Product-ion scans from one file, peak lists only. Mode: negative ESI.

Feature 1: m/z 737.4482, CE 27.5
59.0125 999
61.9870 68
71.0125 34

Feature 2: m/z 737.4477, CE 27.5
59.0125 853
61.9870 37
174.0313 121
175.0388 37
206.0214 61
227.0711 55
245.0815 999
246.0849 81
617.4057 57
677.4258 74

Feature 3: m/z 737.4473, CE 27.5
59.0125 999
61.9870 40
621.4003 91

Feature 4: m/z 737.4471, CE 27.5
59.0125 999
61.9870 34
71.0125 71
101.0232 35
113.0233 43
561.3787 124
573.3770 34
617.4062 73
621.4002 111
677.4259 133

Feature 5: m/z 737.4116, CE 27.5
59.0125 111
61.9871 62
69.0332 30
71.0125 59
89.0230 23
101.0232 37
113.0231 22
125.0959 20
151.1123 18
161.0961 36
169.1223 39
179.1067 90
197.1175 475
198.1207 22
241.1078 28
253.0925 36
277.2170 545
278.2203 59
279.2320 20
477.1982 27
737.4111 999

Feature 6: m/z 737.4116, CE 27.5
59.0124 132
61.9870 76
69.0332 45
71.0125 59
101.0230 34
161.0963 29
169.1219 35
179.1069 67
197.1175 875
198.1208 39
241.1071 48
253.0927 52
277.2170 354
279.2319 59
477.1938 27
737.4113 999

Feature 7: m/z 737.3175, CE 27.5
59.0125 999

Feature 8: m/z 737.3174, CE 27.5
59.0125 999
61.9870 188
174.0312 65
175.0390 89
206.0214 41
227.0708 299
245.0815 831
246.0850 50
263.0925 51
347.1493 38
575.2277 127

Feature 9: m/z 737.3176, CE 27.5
59.0125 556
61.9870 51
174.0313 115
175.0391 43
206.0213 71
227.0710 56
245.0815 999
246.0849 65
617.4051 32
677.4263 51

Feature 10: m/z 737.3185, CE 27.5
59.0125 999
61.9870 258

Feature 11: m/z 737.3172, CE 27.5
59.0125 999
61.9870 480
245.0817 118
575.2281 63

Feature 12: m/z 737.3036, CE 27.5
59.0125 284
71.0125 146
94.0286 267
122.0601 390
124.0393 346
152.0708 648
265.0974 142
323.1035 184
334.1173 110
504.2151 243
548.2032 149
580.2294 280
613.2301 183
629.2614 322
645.2573 301
673.2506 710
674.2521 121
677.2798 143
687.2664 222
705.2758 999
706.2782 205
737.3043 215

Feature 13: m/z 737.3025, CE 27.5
59.0125 778
71.0126 470
85.0282 315
101.0231 305
113.0233 256
119.0491 322
149.0233 295
163.0393 325
164.0472 341
190.0263 385
205.0501 477
206.0573 260
221.0813 374
223.0607 691
265.0709 999
295.0819 438
307.0815 408
325.0925 666
385.1140 387
573.2693 508
617.2605 462
677.2803 381

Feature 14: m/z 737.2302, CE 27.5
59.0125 436
71.0125 229
73.0281 128
85.0283 176
101.0233 160
108.0205 848
109.0284 392
122.0600 273
149.0236 167
152.0106 776
152.0708 410
153.0181 303
233.1177 306
265.0957 139
293.0933 298
458.1698 138
502.1617 204
575.1759 999
597.2380 124
673.2505 646
705.2758 228
737.2243 884

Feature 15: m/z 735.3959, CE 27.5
59.0125 653
61.9870 439
71.0125 140
73.0280 58
85.0282 107
85.0646 155
96.9587 39
101.0232 120
113.0231 45
209.1171 45
211.1325 35
691.4056 999
692.4096 167

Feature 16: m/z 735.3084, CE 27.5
59.0125 999
61.9870 88
71.0125 440
73.0283 97
85.0283 233
89.0231 116
101.0233 218
103.0389 229
113.0234 213
119.0491 155
125.0236 108
163.0391 101
165.1277 103
183.1383 138
265.0926 124
269.0453 93
527.2870 163
545.2965 458
563.3058 140
605.3171 117
691.3204 91
735.3077 490

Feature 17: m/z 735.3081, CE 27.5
59.0125 999
61.9871 59
71.0125 290
73.0281 80
83.0125 56
85.0281 163
89.0230 49
95.0126 52
97.0281 48
101.0232 184
111.0076 42
113.0232 153
125.0232 118
143.0341 53
269.0456 116
463.0908 42
527.2873 182
545.2964 632
546.2989 81
563.3065 216
587.3059 77
605.3180 156

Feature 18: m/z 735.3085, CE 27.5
57.0332 90
59.0125 532
71.0126 300
73.0282 90
75.0075 64
83.0125 56
85.0283 300
87.0075 33
89.0232 117
101.0232 208
103.0389 392
113.0233 95
119.0341 49
119.0489 42
161.0446 56
207.1022 49
237.0611 47
237.0967 39
247.0813 35
265.0926 317
307.1029 36
735.3085 999

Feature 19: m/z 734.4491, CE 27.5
61.9870 999

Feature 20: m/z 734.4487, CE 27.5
61.9870 999

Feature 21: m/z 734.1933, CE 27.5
58.0285 105
70.0285 51
147.0441 209
164.0707 580
206.0815 999
207.0848 60

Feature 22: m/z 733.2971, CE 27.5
59.0125 699
61.9870 71
71.0125 239
73.0281 73
83.0125 45
85.0282 141
89.0232 52
93.0333 586
95.0126 44
101.0232 121
108.0206 76
113.0234 159
125.0234 42
137.0234 999
152.0105 79
161.0445 45
289.1446 57
525.2702 317
526.2751 54
543.2811 317
544.2833 55
585.2913 162

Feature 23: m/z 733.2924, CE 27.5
59.0125 999
71.0125 410
73.0281 150
83.0126 56
85.0282 144
89.0231 192
95.0126 54
101.0232 245
113.0232 353
119.0338 79
119.0487 37
125.0232 44
143.0340 62
161.0445 116
179.0549 47
525.2700 108
543.2805 261
544.2830 42
561.2936 62
585.2897 46
603.3013 43
733.2946 43

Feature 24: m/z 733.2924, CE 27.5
59.0125 999
71.0125 280
73.0282 73
83.0128 40
85.0282 121
89.0231 80
95.0128 43
101.0232 137
113.0232 197
124.0155 42
125.0231 58
143.0343 41
161.0449 40
525.2704 182
526.2697 37
543.2809 599
544.2849 96
561.2908 179
562.2947 35
585.2920 93
603.3027 117
604.3044 37

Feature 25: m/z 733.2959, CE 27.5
59.0125 627
61.9870 88
71.0125 219
73.0282 63
83.0125 43
85.0282 122
89.0231 44
93.0333 582
99.0077 38
101.0233 117
108.0206 78
113.0233 137
137.0234 999
138.0265 36
152.0106 72
289.1443 60
525.2704 302
526.2734 44
543.2801 285
544.2866 49
585.2921 115
603.2999 47

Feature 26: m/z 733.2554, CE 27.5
57.0333 49
59.0125 340
71.0125 595
85.0282 233
89.0231 219
101.0231 147
103.0388 658
113.0233 89
119.0338 108
157.0496 161
175.0393 38
177.0547 44
179.0555 43
203.0342 310
221.0448 31
247.0819 332
265.0926 999
266.0955 57
323.1149 35
571.2029 239
572.2076 45
733.2556 500

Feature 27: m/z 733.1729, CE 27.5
160.0394 999
161.0428 47
204.0296 32
366.0826 293

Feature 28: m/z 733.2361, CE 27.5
59.0125 142
61.9870 424
78.9175 146
80.9638 148
455.1731 85
457.1881 143
473.1826 123
485.1835 67
496.1405 112
511.1598 126
512.1312 202
513.1392 68
526.1488 137
527.1561 160
583.1813 79
599.2149 74
614.2018 999
615.2064 457
616.2070 62
646.1935 135
651.2284 239
652.2339 53

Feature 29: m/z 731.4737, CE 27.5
59.0126 85
61.9870 95
73.0281 59
85.0281 37
87.0439 81
121.1011 150
149.0962 999
150.0995 51
567.4053 226
568.4085 53
597.4154 563
598.4207 143
623.4313 104
671.4520 227
672.4553 58

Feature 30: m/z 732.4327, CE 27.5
61.9870 999

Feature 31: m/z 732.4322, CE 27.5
61.9870 999

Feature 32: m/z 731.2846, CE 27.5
59.0125 999
61.9870 679
71.0125 88
75.9230 48
87.0346 52
88.9867 155
89.0230 71
96.9591 78
109.0125 46
116.9268 78
125.0959 95
171.1014 163
201.1125 76
209.1186 67
482.6554 76
581.6940 54

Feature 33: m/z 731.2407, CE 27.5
57.0332 71
59.0125 296
71.0125 256
85.0283 216
89.0231 144
95.0491 86
101.0232 136
103.0389 439
113.0232 118
139.0390 78
149.0235 237
164.0471 188
175.0028 83
176.0105 96
190.0265 331
191.0341 121
205.0501 342
223.0606 189
265.0929 480
525.1822 611
526.1849 71
731.2412 999

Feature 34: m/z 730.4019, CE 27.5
61.9870 999

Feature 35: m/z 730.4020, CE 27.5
61.9870 999

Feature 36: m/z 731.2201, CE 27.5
59.0126 43
60.9918 193
61.9870 231
87.0074 73
88.9868 999
89.0231 239
481.1512 161
482.1560 90
497.1822 38
514.1498 72
540.1619 40
555.1883 354
556.1904 93
572.1548 69
659.2347 248
660.2409 66

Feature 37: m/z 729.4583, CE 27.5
59.0125 97
71.0128 39
73.0282 67
87.0439 95
119.0855 97
147.0806 999
148.0834 36
565.3893 267
566.3931 46
595.4003 748
596.4036 158
621.4149 109
669.4368 181
670.4393 44

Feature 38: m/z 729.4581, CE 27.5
59.0125 999
61.9870 95
121.0648 52
165.0913 214
603.4059 45
669.4370 225
670.4409 53

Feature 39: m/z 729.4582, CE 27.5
59.0125 194
73.0282 58
85.0283 40
87.0439 154
119.0854 92
147.0805 999
148.0834 49
565.3889 307
566.3923 71
595.3999 816
596.4024 176
621.4150 165
622.4177 41
669.4383 100

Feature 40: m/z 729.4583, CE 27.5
59.0125 999
61.9870 33
65.0383 41
81.0333 42
93.0333 99
165.0914 67
549.3589 55
597.3794 203
598.3817 33
669.4354 36

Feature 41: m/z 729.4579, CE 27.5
59.0125 103
61.9870 999
70.0931 31
73.0282 68
85.0283 41
87.0439 95
119.0854 78
147.0805 868
148.0838 41
565.3892 227
566.3936 57
595.4001 636
596.4039 137
621.4150 94
669.4370 128
670.4363 41

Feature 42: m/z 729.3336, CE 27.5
59.0125 912
61.9870 238
71.0125 316
73.0282 117
75.0073 79
85.0282 155
89.0233 82
99.0075 244
101.0233 175
111.0076 159
113.0232 93
113.9948 535
115.0027 89
156.0054 422
174.0161 220
567.3170 594
568.3196 135
585.3283 246
625.3217 999
626.3264 221
637.3239 81
685.4186 101

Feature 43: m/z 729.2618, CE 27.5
59.0125 282
61.9870 82
71.0126 135
73.0280 40
75.0074 47
83.0126 85
85.0282 61
101.0232 78
113.0231 53
136.0520 80
137.0234 51
151.0025 40
166.0263 104
179.0341 97
261.1495 51
303.1600 109
439.1972 40
481.2084 171
523.2181 999
524.2219 151
685.2701 134
685.3814 114

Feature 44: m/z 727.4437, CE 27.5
59.0125 787
61.9870 211
71.0124 37
73.0282 65
91.0540 73
119.0490 233
145.0648 130
171.1381 999
172.1416 54
335.0924 156
391.1784 112
433.0566 31
493.3315 62
575.3717 86
593.3858 50
601.3892 40
623.3943 376
624.3959 63
649.4103 193
650.4116 66
667.2598 100
668.2656 33

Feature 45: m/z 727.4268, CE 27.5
59.0125 148
171.1017 999
172.1053 40
253.0925 50
277.2171 471
278.2201 43

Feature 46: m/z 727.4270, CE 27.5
59.0125 199
171.1017 853
172.1052 37
235.0815 32
253.0924 77
277.2169 999
278.2204 97

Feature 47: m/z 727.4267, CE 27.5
59.0125 999
61.9870 199
71.0125 211
73.0283 74
83.0127 34
85.0282 92
89.0233 33
99.0076 34
101.0232 137
113.0233 84
161.0446 38
447.3112 186
505.3532 31
609.3636 130
667.4058 714
668.4094 162
727.4274 81

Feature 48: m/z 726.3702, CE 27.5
61.9870 999
663.3751 47

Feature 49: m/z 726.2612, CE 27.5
59.0125 190
61.9870 115
71.0125 123
73.0282 75
85.0282 48
89.0232 40
101.0232 79
106.0412 41
108.0208 32
113.0232 35
152.0108 48
229.1597 53
280.1339 59
282.1496 107
298.1446 82
300.1605 91
475.1961 35
478.2089 47
502.2095 88
520.2184 999
521.2214 144

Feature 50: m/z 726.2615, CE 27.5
59.0125 410
61.9870 64
71.0125 220
73.0282 45
85.0282 80
89.0232 113
101.0231 102
113.0234 67
119.0339 36
119.0492 33
163.0396 34
175.1118 35
229.1596 32
273.1490 49
282.1499 59
460.1974 31
475.1969 154
493.2074 113
502.2080 999
503.2118 149
682.2724 95

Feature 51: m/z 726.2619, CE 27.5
59.0125 370
61.9870 124
71.0125 218
85.0280 88
89.0232 83
93.0333 150
101.0234 114
113.0232 84
137.0234 187
227.0345 94
255.0296 662
282.1497 94
283.0247 999
284.0325 190
285.0403 977
447.0929 536
478.2082 204
502.2086 183
520.2184 831
521.2213 127
564.1245 114
682.2719 96

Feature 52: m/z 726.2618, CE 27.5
59.0125 188
61.9869 47
71.0125 83
73.0282 49
85.0283 34
89.0232 33
101.0232 55
106.0412 39
113.0232 33
175.1122 38
229.1595 45
245.1537 40
269.0464 48
273.1502 41
282.1506 75
407.2068 31
460.1966 37
475.1938 35
478.2072 66
502.2087 155
520.2184 999
521.2220 168

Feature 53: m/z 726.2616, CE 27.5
59.0125 152
71.0126 88
73.0281 80
101.0232 58
229.1595 40
280.1340 70
282.1499 130
298.1447 101
300.1606 114
475.1979 32
478.2068 36
502.2086 108
520.2184 999
521.2219 134

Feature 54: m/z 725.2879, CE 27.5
59.0125 999
71.0125 157
73.0282 110
83.0124 51
85.0282 52
89.0231 61
101.0232 158
113.0233 68
119.0339 32
149.0445 36
161.0445 61
305.1594 37
347.1708 53

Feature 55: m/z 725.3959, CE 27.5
59.0125 434
61.9870 255
71.0125 275
72.9916 39
73.0281 39
85.0282 84
87.0074 56
89.0231 235
97.0281 41
101.0232 234
113.0232 102
119.0338 104
125.0233 90
179.0548 49
235.0823 90
267.2327 807
267.2614 41
268.2366 74
287.0765 44
397.1347 999
398.1393 106
415.1452 299

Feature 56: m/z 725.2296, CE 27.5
59.0125 114
65.0019 159
71.0126 72
83.0125 93
85.0282 62
93.0333 73
107.0126 245
108.0205 94
109.0283 78
119.0491 406
125.0233 105
145.0286 62
151.0027 958
152.0108 138
165.0186 55
177.0185 74
269.0450 70
271.0612 521
315.0735 52
475.1227 51
605.1703 103
725.2273 999

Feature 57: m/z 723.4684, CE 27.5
59.0125 999
61.9870 100

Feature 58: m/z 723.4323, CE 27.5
59.0125 999
61.9870 112
69.9091 42
71.0126 85
85.0284 43
101.0232 51
113.0232 40
581.4072 31
623.4166 95

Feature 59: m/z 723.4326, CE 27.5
59.0124 57
83.0490 47
163.1120 31
209.1176 999
210.1211 52
227.1283 111
235.0819 31
253.0925 80
277.2171 655
278.2205 57

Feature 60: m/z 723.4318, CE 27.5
59.0125 999
61.9870 41
71.0125 39
621.3997 33
663.4123 57

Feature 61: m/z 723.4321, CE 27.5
59.0124 64
71.0124 31
83.0488 48
163.1120 34
209.1175 999
210.1210 57
227.1284 117
253.0925 76
277.2170 493
278.2209 42

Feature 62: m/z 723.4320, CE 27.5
59.0125 999
61.9870 40
71.0125 89
85.0282 56
101.0232 65
113.0232 36
603.3896 59
621.3998 170
663.4105 215
664.4142 45

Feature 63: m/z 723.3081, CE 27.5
57.0332 76
59.0125 307
61.9869 32
71.0125 192
85.0282 211
89.0232 104
101.0231 93
103.0389 518
113.0233 52
119.0339 42
161.0234 36
165.1276 182
183.1384 312
209.1182 42
227.1283 191
251.1289 58
265.0927 435
457.2069 135
475.2180 170
577.2512 50
637.2712 99
723.3077 999

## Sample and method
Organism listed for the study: Citrus trifoliata
Acquired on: Q Exactive
Dataset: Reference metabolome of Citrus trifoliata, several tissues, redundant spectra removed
